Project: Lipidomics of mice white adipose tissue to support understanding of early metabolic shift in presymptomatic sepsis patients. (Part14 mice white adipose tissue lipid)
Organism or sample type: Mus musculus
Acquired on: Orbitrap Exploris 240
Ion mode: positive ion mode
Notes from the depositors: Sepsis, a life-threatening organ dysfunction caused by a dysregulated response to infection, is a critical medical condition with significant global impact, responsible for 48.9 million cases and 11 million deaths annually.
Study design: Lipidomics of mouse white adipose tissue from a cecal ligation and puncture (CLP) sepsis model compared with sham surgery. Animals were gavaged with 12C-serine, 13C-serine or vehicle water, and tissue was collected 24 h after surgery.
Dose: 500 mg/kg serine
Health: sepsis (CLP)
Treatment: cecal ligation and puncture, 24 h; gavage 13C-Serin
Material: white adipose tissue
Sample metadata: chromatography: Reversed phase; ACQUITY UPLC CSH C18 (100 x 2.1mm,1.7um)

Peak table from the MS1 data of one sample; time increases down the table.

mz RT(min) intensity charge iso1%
221.170 0.55 6.2e6 2 27
362.759 0.55 6.2e6 2 46
521.335 0.55 3.5e6 - -
441.332 0.55 3.1e6 1 21
256.850 0.55 2.8e6 - -
235.185 0.55 2.8e6 2 20
265.196 0.55 2.3e6 - -
406.785 0.55 2.1e6 2 46
469.363 0.55 1.9e6 1 34
315.204 0.55 1.8e6 2 45
456.793 0.55 1.6e6 2 50
529.385 0.55 1.5e6 - -
346.222 0.56 6.0e6 - -
768.537 0.56 4.9e6 1 42
629.401 0.56 2.5e6 1 31
293.191 0.56 1.5e6 - -
564.359 0.56 9.4e5 - -
608.384 0.56 7.0e5 - -
652.411 0.56 7.0e5 - -
585.375 0.57 3.1e6 - -
246.206 0.57 2.9e6 - -
388.254 0.57 1.6e6 - -
344.228 0.57 1.5e6 - -
432.280 0.57 1.3e6 1 19
264.206 0.57 1.2e6 - -
476.307 0.57 1.2e6 - -
520.333 0.57 1.0e6 - -
322.212 0.57 9.1e5 - -
327.201 0.57 9.0e5 - -
504.348 0.57 8.1e5 - -
351.243 0.58 2.8e6 3 78
239.149 0.58 2.8e6 - -
360.238 0.58 2.7e6 - -
283.175 0.58 2.2e6 - -
743.431 0.58 1.6e6 - -
643.417 0.58 1.2e6 - -
416.228 0.59 4.2e6 - -
244.227 0.59 3.5e6 - -
278.185 0.59 2.9e6 - -
279.116 0.59 2.4e6 - -
434.780 0.59 1.7e6 2 53
330.227 0.59 9.8e5 - -
348.210 0.60 4.8e6 - -
358.259 0.61 4.8e6 - -
240.080 0.61 4.0e6 - -
241.094 0.61 2.4e6 - -
227.450 0.61 1.6e6 - -
513.809 0.61 1.3e6 - -
292.263 0.64 2.1e6 - -
221.074 0.65 5.2e6 - -
667.950 0.65 3.0e6 - -
445.636 0.65 2.4e6 3 86
309.227 0.65 2.3e6 - -
217.106 0.65 2.1e6 - -
641.437 0.65 1.1e6 - -
698.390 0.65 9.9e5 - -
219.174 0.66 2.5e6 - -
375.210 0.66 1.7e6 - -
251.185 0.66 7.6e5 - -
429.191 0.66 7.6e5 - -
357.215 0.67 5.4e6 2 34
724.966 0.67 3.0e6 2 76
367.269 0.67 2.8e6 - -
483.646 0.67 2.5e6 3 102
384.295 0.67 2.3e6 - -
442.337 0.67 1.4e6 - -
372.238 0.67 1.1e6 - -
399.070 0.68 2.5e6 - -
288.180 0.68 9.5e5 - -
267.149 0.68 6.4e5 - -
498.804 0.69 5.1e6 2 46
996.601 0.69 2.1e6 - -
377.192 0.69 1.1e6 - -
314.196 0.69 8.6e5 - -
712.412 0.69 7.2e5 - -
304.175 0.70 3.3e6 - -
439.101 0.70 3.1e6 1 29
309.131 0.70 1.0e6 - -
228.196 0.70 1.0e6 - -
268.999 0.71 3.8e6 - -
263.085 0.71 2.3e6 - -
627.385 0.71 2.2e6 - -
287.149 0.71 2.0e6 - -
206.077 0.71 1.8e6 - -
310.026 0.71 1.3e6 - -
376.259 0.72 2.7e6 - -
308.028 0.72 2.3e6 - -
519.320 0.72 1.4e6 - -
330.191 0.72 7.8e5 - -
587.312 0.73 4.0e6 - -
297.106 0.73 3.9e6 - -
393.286 0.73 2.7e6 - -
547.279 0.73 2.5e6 - -
279.123 0.73 1.1e6 - -
851.398 0.74 4.6e6 1 52
516.332 0.74 4.3e6 - -
281.111 0.74 3.9e6 - -
473.264 0.74 3.3e6 - -
297.133 0.74 3.3e6 - -
713.326 0.74 2.0e6 - -
500.301 0.74 1.8e6 - -
227.449 0.74 1.6e6 - -
489.328 0.74 1.6e6 - -
485.089 0.74 1.5e6 - -
461.294 0.74 1.2e6 - -
502.280 0.74 1.1e6 - -
502.316 0.75 5.7e6 1 44
203.086 0.75 5.4e6 - -
446.254 0.75 4.5e6 1 41
640.393 0.75 4.4e6 2 59
472.290 0.75 3.6e6 - -
585.338 0.75 3.0e6 - -
736.354 0.75 2.4e6 1 56
540.362 0.75 1.9e6 - -
325.026 0.75 1.9e6 - -
578.374 0.75 1.7e6 - -
483.249 0.75 1.4e6 - -
405.525 0.75 7.7e5 - -
664.323 0.77 4.7e6 - -
223.064 0.77 2.9e6 - -
341.089 0.77 1.5e6 - -
277.083 0.77 1.5e6 - -
441.208 0.77 1.3e6 - -
725.971 0.77 8.5e5 - -
208.072 0.78 3.6e6 - -
516.295 0.78 1.7e6 - -
483.647 0.78 1.5e6 - -
476.294 0.78 1.4e6 - -
546.270 0.78 1.2e6 - -
431.206 0.78 1.1e6 - -
367.104 0.79 2.1e6 - -
530.311 0.79 2.0e6 - -
458.288 0.79 1.7e6 1 35
312.040 0.79 1.5e6 - -
385.201 0.79 1.2e6 - -
540.029 0.79 1.2e6 - -
474.250 0.79 9.3e5 - -
429.026 0.79 7.3e5 - -
263.128 0.79 6.4e5 - -
514.297 0.80 1.5e6 - -
295.101 0.80 1.4e6 - -
540.697 0.80 1.3e6 - -
357.023 0.81 1.0e6 - -
429.227 0.81 7.5e5 - -
390.219 0.82 1.3e6 1 25
472.307 0.84 2.0e6 1 33
399.217 0.84 9.6e5 1 34
335.133 0.84 8.7e5 - -
755.469 0.84 6.4e5 1 49
307.032 0.86 1.5e6 1 15
452.322 0.86 1.3e6 1 23
533.286 0.86 1.3e6 1 36
460.197 0.86 1.2e6 1 30
551.136 0.86 9.6e5 - -
477.223 0.86 8.6e5 - -
836.594 0.86 8.5e5 1 47
470.290 0.88 5.7e6 1 30
567.364 0.88 2.8e6 1 38
397.201 0.88 2.0e6 - -
792.568 0.88 1.5e6 1 44
414.228 0.88 1.4e6 1 26
339.153 0.88 1.1e6 1 21
341.316 0.88 9.4e5 - -
867.057 0.88 7.6e5 - -
427.314 0.88 7.2e5 2 43
283.126 0.88 6.9e5 1 23
223.064 0.89 3.9e6 - -
492.309 0.89 2.6e6 1 30
748.542 0.89 2.3e6 1 44
640.895 0.89 1.6e6 1 14
297.082 0.89 1.4e6 - -
578.039 0.89 1.1e6 - -
331.217 0.89 7.4e5 1 30
704.516 0.90 3.3e6 1 38
478.236 0.90 2.1e6 1 28
450.204 0.90 1.6e6 1 26
542.324 0.90 1.6e6 1 29
428.280 0.90 6.8e5 1 27
492.251 0.90 6.7e5 - -
660.489 0.91 3.9e6 1 34
265.079 0.91 1.0e6 1 16
616.463 0.92 4.5e6 1 31
350.173 0.93 1.9e6 1 16
500.361 0.93 8.3e5 2 39
572.437 0.94 4.9e6 1 30
450.298 0.94 1.5e6 1 24
254.248 0.94 1.2e6 1 14
456.334 0.94 1.0e6 2 50
384.192 0.94 7.5e5 - -
894.636 0.94 6.7e5 1 71
528.411 0.95 5.1e6 1 27
850.609 0.95 1.3e6 1 46
434.322 0.95 1.0e6 2 49
478.348 0.95 8.6e5 2 58
484.384 0.96 4.7e6 1 27
346.295 0.96 2.0e6 1 22
806.583 0.96 1.9e6 1 42
209.190 0.96 1.1e6 1 14
339.193 0.96 1.1e6 1 15
412.309 0.96 6.7e5 2 52
440.358 0.98 4.0e6 1 24
762.557 0.98 3.0e6 1 41
408.251 0.98 1.5e6 1 22
476.277 0.98 6.7e5 1 24
718.531 1.00 4.1e6 1 39
325.235 1.00 2.4e6 1 20
503.114 1.00 1.5e6 1 27
457.252 1.00 1.4e6 1 29
372.311 1.00 1.4e6 1 19
280.263 1.00 1.0e6 1 21
379.306 1.00 9.1e5 1 24
565.036 1.00 8.4e5 1 27
298.274 1.00 8.0e5 1 24
442.295 1.01 2.9e6 1 29
396.332 1.01 2.6e6 1 24
369.206 1.01 1.3e6 1 25
468.309 1.01 9.2e5 1 28
274.274 1.01 7.3e5 1 21
674.505 1.02 4.7e6 1 37
850.542 1.02 2.6e6 1 51
335.279 1.02 2.0e6 1 19
633.351 1.02 1.2e6 1 31
425.775 1.02 1.1e6 2 52
285.161 1.02 1.0e6 - -
352.306 1.02 9.2e5 1 26
305.168 1.02 8.8e5 - -
630.479 1.03 5.4e6 1 36
229.099 1.03 7.4e5 - -
416.337 1.04 1.1e6 1 21
291.253 1.04 9.3e5 - -
586.453 1.05 5.9e6 1 34
355.284 1.05 9.7e5 1 20
781.982 1.05 9.5e5 2 97
360.311 1.05 8.9e5 1 20
566.322 1.05 7.5e5 1 24
542.426 1.06 5.5e6 1 30
337.235 1.06 1.9e6 1 19
398.326 1.06 1.3e6 1 25
268.263 1.07 3.9e6 1 16
427.068 1.07 2.2e6 1 38
286.274 1.07 1.8e6 1 22
355.070 1.07 1.4e6 1 33
301.058 1.07 9.9e5 - -
371.101 1.08 6.0e6 1 29
498.400 1.08 5.1e6 1 31
434.170 1.08 4.2e6 1 34
298.082 1.08 3.8e6 - -
411.094 1.08 2.7e6 1 33
299.078 1.08 2.5e6 1 14
281.051 1.08 2.5e6 - -
225.043 1.08 2.3e6 - -
570.355 1.08 2.0e6 1 31
224.062 1.08 1.7e6 - -
300.061 1.08 1.6e6 - -
225.060 1.08 1.4e6 - -
554.288 1.08 1.2e6 1 25
547.359 1.08 1.1e6 - -
820.599 1.08 7.9e5 1 44
369.199 1.08 7.6e5 1 29
497.304 1.09 1.9e6 1 31
519.286 1.09 1.9e6 1 41
315.253 1.09 1.5e6 1 20
448.342 1.09 1.4e6 1 30
367.241 1.09 1.4e6 1 24
572.335 1.09 9.1e5 1 26
570.393 1.09 8.1e5 1 32
620.358 1.11 2.7e6 1 38
564.296 1.11 2.3e6 1 34
776.573 1.11 1.1e6 1 43
592.327 1.11 8.5e5 1 39
547.269 1.11 7.5e5 1 41
454.374 1.12 5.0e6 1 28
452.314 1.12 2.9e6 1 26
732.547 1.12 1.7e6 1 39
251.143 1.12 9.8e5 1 25
424.342 1.13 2.0e6 1 33
688.521 1.13 1.6e6 1 42
478.293 1.13 1.4e6 1 38
335.133 1.13 1.0e6 1 17
393.321 1.13 8.8e5 1 20
397.054 1.13 7.4e5 1 27
410.348 1.14 3.9e6 1 23
351.251 1.14 1.0e6 1 22
542.322 1.14 7.9e5 1 27
530.288 1.15 1.5e6 1 31
508.340 1.15 1.2e6 1 37
349.295 1.16 2.5e6 1 21
644.494 1.16 1.9e6 1 33
482.324 1.16 1.7e6 1 25
366.321 1.16 1.4e6 1 19
288.290 1.16 9.4e5 1 18
410.267 1.17 1.8e6 1 18
374.327 1.17 9.1e5 1 20
418.353 1.17 7.6e5 1 28
546.356 1.18 3.8e6 1 32
318.300 1.18 2.4e6 1 19
600.468 1.18 1.8e6 1 34
478.329 1.18 8.0e5 1 31
305.269 1.19 1.2e6 1 18
556.442 1.20 1.8e6 1 31
357.261 1.23 9.1e5 1 18
335.279 1.23 6.5e5 - -
512.416 1.24 1.9e6 1 29
528.308 1.25 7.2e5 1 28
468.389 1.26 1.7e6 1 25
457.252 1.26 7.0e5 1 28
284.331 1.29 1.6e6 1 18
424.363 1.29 1.3e6 1 24
341.247 1.29 9.3e5 1 22
330.337 1.30 2.1e6 1 19
658.510 1.30 7.4e5 1 38
492.324 1.30 6.7e5 1 29
572.371 1.31 3.4e6 1 36
548.386 1.31 1.6e6 1 37
370.295 1.31 1.2e6 1 22
363.311 1.31 8.7e5 1 24
614.484 1.33 1.0e6 - -
383.277 1.34 3.1e6 1 16
309.242 1.34 1.5e6 1 28
361.295 1.34 9.1e5 1 13
277.216 1.34 8.7e5 - -
606.308 1.34 7.6e5 - -
544.337 1.35 4.3e6 1 36
1017.688 1.35 1.1e6 - -
560.311 1.35 9.6e5 1 54
1043.706 1.35 6.9e5 - -
991.672 1.35 6.5e5 - -
518.322 1.36 5.5e6 1 29
534.295 1.36 1.1e6 1 34
634.291 1.36 8.6e5 1 36
317.248 1.37 4.5e6 1 21
284.295 1.37 2.5e6 1 25
224.128 1.37 9.3e5 - -
570.457 1.37 8.8e5 1 38
530.324 1.38 1.7e6 1 38
357.240 1.38 8.6e5 - -
526.431 1.39 9.8e5 1 33
444.368 1.40 2.0e6 1 25
528.392 1.41 1.3e6 - -
550.350 1.41 1.2e6 1 26
512.416 1.41 8.0e5 - -
270.316 1.41 7.4e5 - -
454.293 1.42 4.0e6 1 25
225.060 1.42 3.1e6 - -
482.405 1.42 9.4e5 1 26
494.173 1.42 9.3e5 1 40
248.059 1.42 9.1e5 - -
203.086 1.42 7.9e5 - -
501.087 1.43 5.6e6 1 45
485.112 1.43 5.1e6 1 38
355.070 1.43 4.6e6 1 33
522.204 1.43 4.2e6 1 45
299.078 1.43 3.9e6 1 18
281.051 1.43 3.8e6 - -
202.078 1.43 3.8e6 1 12
225.043 1.43 3.5e6 - -
224.062 1.43 3.4e6 1 10
300.062 1.43 2.7e6 - -
301.058 1.43 1.8e6 1 15
467.125 1.43 1.8e6 1 23
429.089 1.43 1.7e6 1 26
227.022 1.43 9.7e5 - -
342.337 1.43 6.4e5 - -
548.301 1.44 5.5e6 1 37
576.332 1.44 2.2e6 1 43
256.300 1.44 1.5e6 1 17
590.348 1.44 1.1e6 1 44
468.390 1.44 8.7e5 - -
438.379 1.45 7.6e5 1 23
339.289 1.45 6.7e5 - -
399.311 1.47 1.7e6 1 30
439.303 1.47 1.4e6 - -
462.379 1.47 1.2e6 1 33
357.300 1.47 1.1e6 1 17
424.363 1.48 7.4e5 1 24
487.352 1.49 1.1e6 1 30
508.303 1.50 8.6e5 1 28
480.345 1.52 4.4e6 1 27
286.310 1.52 2.4e6 1 20
311.258 1.52 8.4e5 1 24
412.379 1.55 1.1e6 1 27
299.258 1.58 2.0e6 1 23
355.070 1.58 9.4e5 1 27
682.363 1.59 4.2e6 1 40
637.305 1.59 3.8e6 1 34
696.380 1.59 1.3e6 1 37
482.361 1.60 6.5e5 1 36
510.355 1.61 1.3e6 1 27
438.298 1.63 4.1e6 1 24
321.240 1.63 7.4e5 1 17
239.237 1.64 1.2e6 1 20
532.421 1.68 1.5e6 1 30
504.390 1.68 1.4e6 1 32
481.314 1.68 1.1e6 1 27
381.300 1.68 1.1e6 1 24
441.321 1.69 1.4e6 1 32
476.358 1.69 8.6e5 1 34
458.384 1.70 1.8e6 1 27
435.308 1.70 1.2e6 1 25
472.400 1.70 7.5e5 1 30
